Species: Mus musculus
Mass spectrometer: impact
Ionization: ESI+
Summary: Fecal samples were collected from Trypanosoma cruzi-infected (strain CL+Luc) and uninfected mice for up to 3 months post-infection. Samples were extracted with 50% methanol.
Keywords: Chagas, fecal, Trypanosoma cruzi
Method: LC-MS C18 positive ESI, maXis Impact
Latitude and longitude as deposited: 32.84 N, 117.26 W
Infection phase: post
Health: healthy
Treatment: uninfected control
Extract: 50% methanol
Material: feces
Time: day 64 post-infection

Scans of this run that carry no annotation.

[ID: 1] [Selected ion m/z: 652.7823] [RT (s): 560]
• 87.049 = 261
• 89.065 = 569
• 99.085 = 281
• 115.079 = 502
• 117.094 = 999
• 133.091 = 542
• 144.081 = 313
• 157.126 = 455
• 175.137 = 903
• 177.116 = 460
• 233.177 = 567
• 389.256 = 581
• 419.264 = 310
• 447.292 = 803
• 477.302 = 256
• 505.333 = 731
• 535.344 = 259
• 563.377 = 502
• 579.372 = 257
• 593.381 = 310
• 621.410 = 415
• 637.411 = 398
• 639.392 = 304
• 649.427 = 809
• 649.763 = 770
• 650.098 = 539
• 650.420 = 346
END

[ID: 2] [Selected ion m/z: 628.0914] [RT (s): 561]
• 87.049 = 202
• 89.065 = 132
• 115.080 = 159
• 117.095 = 539
• 133.090 = 143
• 157.124 = 167
• 175.137 = 358
• 233.179 = 187
• 313.201 = 219
• 331.210 = 154
• 371.242 = 133
• 389.251 = 300
• 409.265 = 111
• 429.286 = 126
• 438.283 = 144
• 447.293 = 392
• 448.294 = 138
• 449.236 = 113
• 449.272 = 147
• 505.335 = 348
• 526.333 = 103
• 563.378 = 214
• 605.735 = 129
• 621.420 = 155
• 623.366 = 123
• 624.402 = 115
• 624.653 = 180
• 624.749 = 599
• 624.904 = 178
• 625.086 = 999
• 625.416 = 491
• 625.749 = 270
• 626.424 = 450
END

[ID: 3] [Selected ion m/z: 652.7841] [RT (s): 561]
• 81.037 = 220
• 87.050 = 190
• 89.064 = 260
• 99.085 = 390
• 115.080 = 325
• 117.095 = 999
• 133.090 = 544
• 157.127 = 397
• 166.095 = 165
• 175.136 = 527
• 177.116 = 227
• 233.179 = 276
• 313.202 = 252
• 331.207 = 185
• 349.184 = 421
• 371.244 = 195
• 389.249 = 440
• 418.255 = 170
• 447.287 = 606
• 463.290 = 181
• 465.270 = 177
• 477.304 = 208
• 505.333 = 674
• 523.308 = 169
• 535.348 = 182
• 563.377 = 493
• 581.350 = 208
• 595.366 = 177
• 621.417 = 352
• 639.396 = 306
• 649.429 = 571
• 649.763 = 488
• 650.099 = 246
• 650.429 = 320
END

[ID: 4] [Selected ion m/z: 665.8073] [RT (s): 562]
• 87.050 = 212
• 89.064 = 93
• 99.085 = 119
• 115.079 = 125
• 117.096 = 335
• 133.091 = 214
• 157.110 = 94
• 157.125 = 130
• 175.137 = 285
• 177.119 = 98
• 233.179 = 151
• 313.203 = 128
• 331.211 = 116
• 353.204 = 85
• 371.239 = 87
• 389.252 = 289
• 393.210 = 186
• 411.251 = 120
• 440.267 = 101
• 447.293 = 303
• 451.253 = 110
• 469.290 = 151
• 498.310 = 86
• 505.333 = 234
• 556.349 = 134
• 563.377 = 224
• 564.381 = 107
• 567.336 = 102
• 621.422 = 221
• 625.381 = 122
• 662.744 = 86
• 663.430 = 999
• 663.768 = 986
• 664.101 = 700
END

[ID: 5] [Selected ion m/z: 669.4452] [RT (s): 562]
• 87.049 = 55
• 89.064 = 48
• 115.080 = 47
• 117.095 = 129
• 133.090 = 91
• 157.126 = 62
• 175.136 = 95
• 233.179 = 58
• 255.159 = 45
• 313.200 = 71
• 331.209 = 54
• 371.243 = 49
• 382.229 = 49
• 389.251 = 164
• 393.210 = 66
• 411.245 = 45
• 429.281 = 54
• 440.266 = 65
• 447.293 = 178
• 451.253 = 49
• 469.291 = 43
• 498.311 = 51
• 505.338 = 167
• 506.341 = 50
• 509.291 = 54
• 527.834 = 45
• 556.347 = 41
• 563.376 = 102
• 564.381 = 44
• 621.419 = 91
• 622.416 = 41
• 625.377 = 57
• 669.444 = 999
END

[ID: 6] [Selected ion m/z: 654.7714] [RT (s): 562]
• 89.064 = 47
• 99.085 = 69
• 117.096 = 166
• 133.089 = 94
• 157.127 = 70
• 175.137 = 111
• 177.119 = 51
• 186.128 = 44
• 233.179 = 70
• 313.202 = 82
• 331.207 = 79
• 349.182 = 59
• 371.236 = 45
• 389.248 = 175
• 407.223 = 44
• 418.256 = 57
• 429.286 = 47
• 433.277 = 50
• 447.287 = 192
• 448.294 = 46
• 476.295 = 50
• 505.331 = 177
• 534.344 = 53
• 534.839 = 45
• 563.372 = 111
• 581.361 = 49
• 621.416 = 116
• 622.410 = 46
• 639.396 = 67
• 651.421 = 59
• 654.770 = 999
END

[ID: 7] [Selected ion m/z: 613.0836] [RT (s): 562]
• 87.050 = 219
• 103.044 = 223
• 115.081 = 200
• 117.095 = 712
• 157.112 = 190
• 157.126 = 309
• 175.136 = 496
• 186.126 = 214
• 197.118 = 165
• 233.178 = 225
• 291.221 = 209
• 313.199 = 211
• 331.209 = 227
• 347.168 = 219
• 371.244 = 298
• 389.253 = 486
• 405.211 = 209
• 405.245 = 159
• 446.274 = 210
• 447.293 = 519
• 448.299 = 160
• 504.314 = 180
• 505.334 = 449
• 563.375 = 292
• 591.058 = 200
• 610.072 = 992
• 610.403 = 999
• 610.738 = 416
• 611.060 = 240
• 611.387 = 524
END

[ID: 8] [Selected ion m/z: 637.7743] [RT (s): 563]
• 87.050 = 379
• 89.065 = 250
• 99.086 = 287
• 115.079 = 268
• 117.095 = 999
• 133.090 = 420
• 157.126 = 443
• 175.137 = 606
• 177.117 = 366
• 233.181 = 335
• 313.202 = 316
• 389.254 = 553
• 409.270 = 248
• 421.240 = 238
• 438.290 = 261
• 447.296 = 933
• 505.334 = 441
• 506.344 = 310
• 537.325 = 250
• 563.376 = 535
• 621.420 = 470
• 623.405 = 278
• 634.415 = 327
• 634.753 = 475
• 635.087 = 553
• 635.413 = 745
• 635.661 = 555
• 635.915 = 508
• 636.159 = 248
END

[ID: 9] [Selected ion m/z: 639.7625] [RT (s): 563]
• 99.085 = 45
• 115.081 = 32
• 117.095 = 111
• 133.090 = 51
• 157.127 = 33
• 175.137 = 78
• 177.116 = 28
• 186.128 = 30
• 233.178 = 31
• 313.204 = 39
• 331.211 = 32
• 371.246 = 57
• 389.253 = 88
• 396.242 = 38
• 409.271 = 28
• 425.263 = 31
• 447.295 = 89
• 454.287 = 34
• 468.298 = 31
• 483.311 = 32
• 505.336 = 90
• 512.327 = 33
• 541.347 = 29
• 549.357 = 32
• 563.377 = 62
• 595.370 = 33
• 621.420 = 62
• 637.075 = 43
• 637.435 = 88
• 637.682 = 104
• 637.932 = 65
• 638.190 = 34
• 639.762 = 999
END

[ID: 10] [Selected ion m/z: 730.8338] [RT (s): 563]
• 87.050 = 369
• 89.066 = 388
• 99.085 = 364
• 115.080 = 289
• 117.095 = 999
• 133.090 = 504
• 157.126 = 362
• 175.137 = 634
• 177.116 = 372
• 188.107 = 165
• 233.178 = 346
• 389.247 = 173
• 447.265 = 165
• 461.295 = 190
• 563.373 = 184
• 565.348 = 152
• 579.375 = 162
• 593.385 = 228
• 621.415 = 221
• 637.414 = 155
• 653.412 = 162
• 678.443 = 168
• 683.425 = 153
• 698.445 = 166
• 709.470 = 219
• 711.455 = 187
• 727.142 = 485
• 727.473 = 662
• 727.811 = 576
• 727.994 = 226
• 728.144 = 333
• 728.495 = 576
• 728.999 = 513
END

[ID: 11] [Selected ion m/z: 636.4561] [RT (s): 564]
• 87.049 = 370
• 99.085 = 373
• 115.080 = 380
• 117.096 = 845
• 133.091 = 480
• 173.104 = 272
• 175.137 = 999
• 177.115 = 335
• 233.177 = 353
• 313.201 = 261
• 331.213 = 296
• 363.201 = 328
• 389.251 = 896
• 396.243 = 316
• 409.267 = 275
• 421.242 = 368
• 425.266 = 312
• 447.295 = 882
• 454.285 = 348
• 479.286 = 323
• 483.306 = 245
• 505.336 = 808
• 563.379 = 603
• 564.377 = 315
• 595.368 = 431
• 621.425 = 451
• 634.085 = 727
• 634.420 = 681
• 634.754 = 824
END

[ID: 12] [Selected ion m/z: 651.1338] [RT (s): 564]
• 87.050 = 119
• 89.065 = 93
• 99.086 = 122
• 115.080 = 113
• 117.096 = 393
• 133.090 = 193
• 157.127 = 110
• 175.137 = 272
• 177.117 = 99
• 186.130 = 129
• 233.178 = 155
• 313.203 = 100
• 331.209 = 137
• 349.186 = 173
• 389.249 = 351
• 390.256 = 101
• 407.230 = 122
• 447.292 = 422
• 465.268 = 105
• 476.305 = 92
• 505.335 = 372
• 563.375 = 315
• 621.417 = 219
• 625.418 = 113
• 639.389 = 159
• 648.441 = 172
• 648.693 = 180
• 648.757 = 905
• 648.941 = 217
• 649.091 = 999
• 649.191 = 125
• 649.428 = 738
END
